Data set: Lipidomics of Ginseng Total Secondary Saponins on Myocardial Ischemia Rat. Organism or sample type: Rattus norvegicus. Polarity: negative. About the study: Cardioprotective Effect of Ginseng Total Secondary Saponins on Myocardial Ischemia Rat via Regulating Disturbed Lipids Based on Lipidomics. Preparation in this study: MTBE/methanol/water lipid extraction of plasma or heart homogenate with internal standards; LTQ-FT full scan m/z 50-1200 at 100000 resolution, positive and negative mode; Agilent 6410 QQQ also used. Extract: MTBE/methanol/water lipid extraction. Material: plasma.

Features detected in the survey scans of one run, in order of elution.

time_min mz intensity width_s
3.09 723.503 1.2e3 14
3.75 512.269 6.2e3 7
3.75 429.196 4.2e3 4
3.82 740.493 2.0e3 9
4.22 724.507 1.7e3 23
4.64 949.675 1.2e3 7
4.97 464.303 2.2e3 4
5.04 815.568 4.4e3 4
5.14 713.474 1.5e3 26
5.21 451.271 2.3e3 5
5.28 451.271 6.0e3 5
5.41 556.326 1.8e3 7
5.48 949.673 1.4e3 9
5.59 454.290 5.9e3 4
5.63 475.268 4.1e3 4
5.68 713.474 4.2e3 15
5.68 470.277 3.9e3 4
5.70 443.258 5.9e3 5
5.70 408.285 4.6e3 4
5.70 537.239 2.5e3 5
5.74 826.559 2.8e3 17
5.77 853.578 3.2e3 14
5.77 949.673 1.8e3 15
5.79 437.291 2.7e3 5
5.81 783.579 4.0e3 4
5.83 740.493 5.1e3 19
6.54 853.576 1.5e3 12
6.67 949.672 2.7e3 16
6.70 741.496 1.4e3 16
6.98 580.288 3.3e3 4
7.07 949.673 2.3e3 28
7.07 714.478 1.5e3 7
7.27 556.326 3.0e3 7
7.32 606.303 6.9e3 7
7.32 478.294 2.8e3 7
7.34 619.290 6.5e3 8
7.45 830.503 4.9e3 5
7.47 830.557 4.7e3 4
7.47 700.307 2.3e3 5
7.47 649.309 2.0e3 4
7.47 564.358 1.2e3 7
7.50 606.325 2.2e3 5
7.52 1045.652 4.0e3 5
7.52 854.503 1.6e3 5
7.54 1069.651 4.6e3 4
7.54 594.303 3.8e3 5
7.54 724.305 2.0e3 8
7.54 632.357 1.9e3 7
7.56 476.279 3.2e3 5
7.60 629.321 5.6e3 5
7.60 602.302 3.5e3 5
7.61 700.306 3.2e3 13
7.61 792.494 2.4e3 11
7.61 601.394 1.8e3 15
7.63 567.340 4.2e3 10
7.63 694.289 4.1e3 12
7.63 564.209 1.1e3 4
7.65 1151.653 7.0e3 7
7.65 589.307 2.6e3 9
7.65 608.357 2.4e3 9
7.65 590.326 1.8e3 9
7.67 1124.656 3.3e3 6
7.67 588.151 1.4e3 6
7.69 677.497 4.3e3 5
7.69 610.419 3.4e3 9
7.69 588.056 1.3e3 7
7.69 588.074 1.1e3 5
7.70 1175.654 6.9e3 7
7.70 588.064 2.3e3 5
7.70 553.833 2.1e3 7
7.70 588.106 1.9e3 4
7.70 587.991 1.5e3 6
7.70 588.082 1.3e3 4
7.72 602.347 3.0e3 7
7.72 580.299 2.5e3 13
7.74 718.289 3.4e3 10
7.74 588.258 3.1e3 9
7.74 904.575 2.5e3 17
7.74 588.137 1.8e3 6
7.74 588.122 1.3e3 6
7.76 724.307 2.0e3 7
7.77 1043.614 6.7e3 6
7.79 541.321 3.2e3 7
7.81 828.555 5.3e3 21
7.81 971.614 5.2e3 4
7.81 602.387 2.3e3 16
7.81 740.476 1.8e3 14
7.81 828.570 1.5e3 29
7.85 517.832 3.1e3 5
7.87 558.325 7.0e3 7
7.87 552.331 6.3e3 10
7.87 1025.637 5.5e3 5
7.87 598.290 3.6e3 14
7.87 625.309 3.0e3 11
7.88 627.409 4.1e3 18
7.88 1109.684 4.1e3 5
7.88 554.326 3.6e3 8
7.90 541.323 3.8e3 8
7.92 553.335 1.8e3 9
7.96 452.279 4.1e3 4
7.96 1003.692 3.0e3 5
7.97 550.352 5.0e3 4
7.99 676.306 5.2e3 13
7.99 481.306 1.4e3 18
8.03 1053.657 7.0e3 15
8.03 543.338 6.3e3 11
8.03 540.579 1.5e3 14
8.05 584.357 6.0e3 13
8.05 480.303 5.5e3 8
8.05 540.272 5.0e3 10
8.05 517.841 4.3e3 10
8.05 1036.725 3.4e3 7
8.05 540.230 3.4e3 9
8.05 540.179 2.9e3 8
8.05 1035.888 2.9e3 4
8.05 540.464 2.8e3 10
8.05 541.345 2.7e3 8
8.05 540.160 2.6e3 6
8.05 1036.582 2.3e3 6
8.05 540.211 2.3e3 8
8.05 540.089 2.2e3 7
8.05 540.520 2.0e3 5
8.05 540.171 1.7e3 13
8.05 540.026 1.5e3 7
8.06 540.279 6.2e3 10
8.06 540.396 5.5e3 9
8.06 540.389 5.3e3 10
8.06 1026.639 4.6e3 14
8.06 610.418 4.2e3 13
8.06 1036.776 2.9e3 9
8.06 1035.410 2.2e3 8
8.06 1035.380 1.8e3 8
8.06 540.101 1.8e3 13
8.06 1035.244 1.5e3 6
8.06 1034.949 1.4e3 7
8.06 1035.992 1.2e3 6
8.06 540.043 1.2e3 7
8.08 541.310 1.9e3 25
8.08 540.062 1.5e3 9
8.08 540.611 1.4e3 9
8.10 677.497 4.6e3 9
8.10 532.299 4.4e3 16
8.10 1035.758 4.2e3 8
8.10 541.353 4.1e3 9
8.10 1035.836 2.5e3 8
8.10 540.095 2.3e3 8
8.10 1035.929 2.2e3 8
8.10 1035.486 2.0e3 8
8.10 1035.906 1.9e3 7
8.10 539.926 1.4e3 8
8.11 670.289 6.6e3 11
8.11 1035.525 3.4e3 9
8.11 1036.707 2.6e3 8
8.11 518.343 1.9e3 9
8.11 1035.448 1.6e3 6
8.13 1165.623 2.9e3 7
8.13 1103.610 2.3e3 10
8.15 531.305 4.4e3 8
8.17 676.306 5.1e3 10
8.17 624.293 4.3e3 7
8.18 716.475 4.6e3 22
8.18 598.289 3.7e3 7
8.18 666.060 2.1e3 10
8.22 904.576 2.8e3 9
8.22 541.325 2.3e3 7
8.31 567.340 6.3e3 4
8.31 600.390 5.8e3 21
8.31 567.325 2.5e3 10
8.31 566.169 9.9e2 7
8.33 627.409 4.4e3 19
8.33 624.306 4.4e3 9
8.33 651.325 4.3e3 10
8.33 566.238 1.4e3 7
8.33 567.316 1.3e3 7
8.35 702.322 6.0e3 11
8.35 566.371 5.6e3 9
8.35 566.313 4.4e3 8
8.35 566.378 4.4e3 8
8.35 566.301 3.6e3 8
8.35 566.291 3.0e3 8
8.35 506.318 2.6e3 10
8.35 566.439 2.2e3 7
8.35 770.309 2.0e3 5
8.35 566.544 1.1e3 5
8.37 1104.689 4.3e3 7
8.37 610.373 3.6e3 9
8.37 650.308 3.5e3 10
8.37 1077.669 3.1e3 7
8.37 567.367 2.7e3 5
8.38 791.491 5.8e3 21
8.38 558.315 4.2e3 10
8.38 677.498 2.1e3 8
8.38 605.358 2.0e3 8
8.38 725.511 1.9e3 8
8.38 610.419 1.5e3 10
8.38 566.607 1.1e3 8
8.40 601.394 1.6e3 12
8.40 567.301 1.5e3 8
8.40 566.120 9.9e2 5
8.40 678.406 9.7e2 7
8.40 566.128 9.2e2 7
8.42 1075.698 3.2e3 8
8.44 594.339 7.0e3 7
8.44 592.363 7.0e3 5
8.44 999.645 3.2e3 4
8.44 1045.688 2.6e3 5
8.46 592.324 2.6e3 5
8.48 860.550 3.7e3 11
8.59 494.325 3.2e3 8
8.60 1063.698 4.9e3 5
8.64 660.350 3.3e3 8
8.69 620.355 5.3e3 8
8.71 550.352 3.1e3 5
8.73 949.673 2.8e3 15
8.80 588.331 1.6e3 16
8.84 580.363 6.8e3 14
8.86 583.257 4.0e3 4
8.89 626.321 5.3e3 8
8.89 627.409 4.1e3 11
8.89 568.426 3.7e3 7
8.89 568.288 2.6e3 7
8.89 568.261 2.3e3 5
8.89 828.572 1.2e3 7
8.91 1108.721 5.3e3 7
8.91 1081.700 4.8e3 5
8.91 508.333 2.7e3 7
8.91 569.330 1.4e3 7
8.93 828.556 6.1e3 8
8.93 600.390 6.0e3 15
8.93 652.324 4.8e3 9
8.93 653.340 4.4e3 8
8.93 677.498 1.5e3 10
8.95 791.491 5.9e3 15
8.95 560.331 4.4e3 8
8.95 638.356 4.0e3 7
8.95 772.325 1.7e3 12
8.97 569.356 5.7e3 11
8.97 568.512 1.5e3 5
8.97 568.166 8.8e2 5
9.00 642.363 2.8e3 5
9.04 854.582 6.7e3 15
9.06 742.500 3.1e3 14
9.08 904.576 2.1e3 16
9.10 568.074 1.8e3 14
9.11 570.358 5.3e3 8
9.11 569.386 5.3e3 10
9.11 677.498 4.6e3 12
9.11 569.418 3.0e3 10
9.11 1092.838 2.9e3 7
9.11 569.299 2.9e3 9
9.11 838.595 2.8e3 15
9.11 568.119 2.7e3 8
9.11 568.032 2.1e3 9
9.11 567.864 1.6e3 10
9.11 567.901 1.5e3 10
9.13 568.610 2.8e3 9
9.13 568.637 2.7e3 8
9.13 568.060 2.6e3 7
9.13 569.280 2.5e3 5
9.13 1091.503 2.4e3 9
9.13 1092.795 2.4e3 10
9.13 568.720 2.3e3 10
9.13 568.126 2.3e3 6
9.13 1091.445 2.2e3 10
9.13 568.144 2.0e3 11
9.13 567.891 2.0e3 8
9.13 568.712 2.0e3 10
9.13 567.951 1.9e3 11
9.13 567.976 1.9e3 11
9.13 567.965 1.9e3 8
9.13 568.732 1.8e3 12
9.13 568.004 1.7e3 11
9.13 1092.970 1.7e3 9
9.13 567.988 1.6e3 6
9.13 569.503 1.6e3 7
9.13 568.793 1.6e3 4
9.13 568.787 1.3e3 11
9.15 612.388 6.1e3 12
9.15 1091.480 2.9e3 6
9.15 568.669 2.7e3 8
9.15 568.067 2.2e3 11
9.15 568.095 2.1e3 10
9.15 568.085 2.0e3 7
9.15 568.758 1.6e3 7
9.15 568.108 1.6e3 11
9.15 569.034 1.6e3 8
9.16 610.419 4.3e3 8
9.16 568.133 3.3e3 8
9.16 568.140 3.2e3 7
9.16 569.268 3.0e3 8
9.16 545.873 2.9e3 8
9.16 568.622 2.8e3 6
9.16 568.049 2.7e3 10
9.16 569.263 2.7e3 7
9.16 568.677 2.4e3 7
9.16 569.232 2.4e3 9
9.16 569.275 2.3e3 8
9.16 568.055 2.2e3 9
9.16 568.040 2.1e3 11
9.16 1092.891 2.1e3 9
9.16 568.015 1.7e3 8
9.16 568.103 1.5e3 6
9.16 1092.020 1.3e3 6
9.16 569.242 1.3e3 10
9.18 569.376 6.5e3 7
9.18 568.652 2.0e3 12
9.18 568.618 1.9e3 9
9.18 568.690 1.9e3 8
9.18 568.743 1.9e3 8
9.18 568.614 1.9e3 11
9.18 568.099 1.7e3 11
9.18 568.640 1.4e3 6
9.20 1092.867 1.9e3 5
9.20 613.392 1.6e3 5
9.21 508.333 5.5e3 6
9.21 762.514 3.1e3 5
9.23 568.601 1.8e3 5
9.25 548.298 5.4e3 5
9.25 627.409 4.9e3 10
9.25 1071.664 4.4e3 4
9.25 653.340 3.8e3 6
9.25 705.340 2.2e3 8
9.25 569.053 9.3e2 5
9.32 611.369 4.0e3 5
9.34 584.350 4.1e3 5
9.36 534.358 3.6e3 5
9.41 568.355 5.2e3 4
9.54 473.283 4.7e3 7
9.56 540.332 2.8e3 33
9.63 650.366 4.2e3 15
9.63 522.357 2.3e3 4
9.74 629.456 3.4e3 5
9.74 715.418 2.0e3 7
9.74 714.412 2.0e3 9
9.76 607.474 4.6e3 4
9.81 610.420 5.7e3 4
9.81 950.676 4.2e3 5
9.81 939.644 3.7e3 10
9.81 677.498 3.0e3 10
9.81 966.664 2.0e3 13
9.81 568.354 1.1e3 4
9.83 838.595 3.3e3 9
9.83 600.391 2.8e3 9
9.83 426.788 1.3e3 4
9.85 627.410 5.3e3 13
9.94 728.392 2.7e3 4
10.03 712.397 5.2e3 5
10.05 681.297 4.2e3 4
10.05 664.382 3.1e3 5
10.05 536.373 2.5e3 4
10.05 748.374 1.7e3 5
10.10 568.355 1.3e3 9
10.16 569.366 2.4e3 24
10.21 792.409 5.5e3 4
10.21 782.380 3.8e3 3
10.21 939.644 3.2e3 4
10.21 966.663 2.1e3 7
10.25 828.571 1.4e3 5
10.27 601.281 3.0e3 8
10.27 677.497 2.1e3 4
10.29 931.618 6.9e3 4
10.29 550.283 2.9e3 7
10.32 748.374 7.0e3 5
10.34 524.278 4.0e3 5
10.36 648.426 3.6e3 7
10.40 1012.666 4.4e3 4
10.40 540.331 1.9e3 9
10.41 627.409 6.3e3 8
10.41 600.391 4.9e3 5
10.41 939.645 4.8e3 5
10.41 610.419 2.6e3 4
10.43 608.431 3.6e3 4
10.45 610.409 4.3e3 7
10.51 479.321 3.8e3 5
10.52 799.430 5.2e3 4
10.56 540.331 1.2e3 7
10.60 508.283 5.9e3 4
10.62 634.446 3.9e3 7
10.62 757.401 2.4e3 4
10.63 663.474 6.9e3 5
10.65 734.378 4.9e3 8
10.83 577.375 6.9e3 7
10.94 945.490 2.9e3 3
10.96 698.418 5.0e3 8
10.98 828.555 6.4e3 12
10.98 744.423 4.6e3 4
10.98 939.644 2.8e3 11
10.98 610.420 1.9e3 9
11.02 627.410 6.1e3 13
11.02 726.449 5.0e3 4
11.02 621.438 3.9e3 5
11.02 772.455 3.7e3 4
11.02 600.391 3.3e3 15
11.03 734.395 4.9e3 10
11.03 789.446 3.6e3 7
11.03 829.559 2.3e3 14
11.05 610.446 4.8e3 5
11.09 509.332 5.7e3 4
11.11 419.296 3.6e3 4
11.14 904.577 1.5e3 9
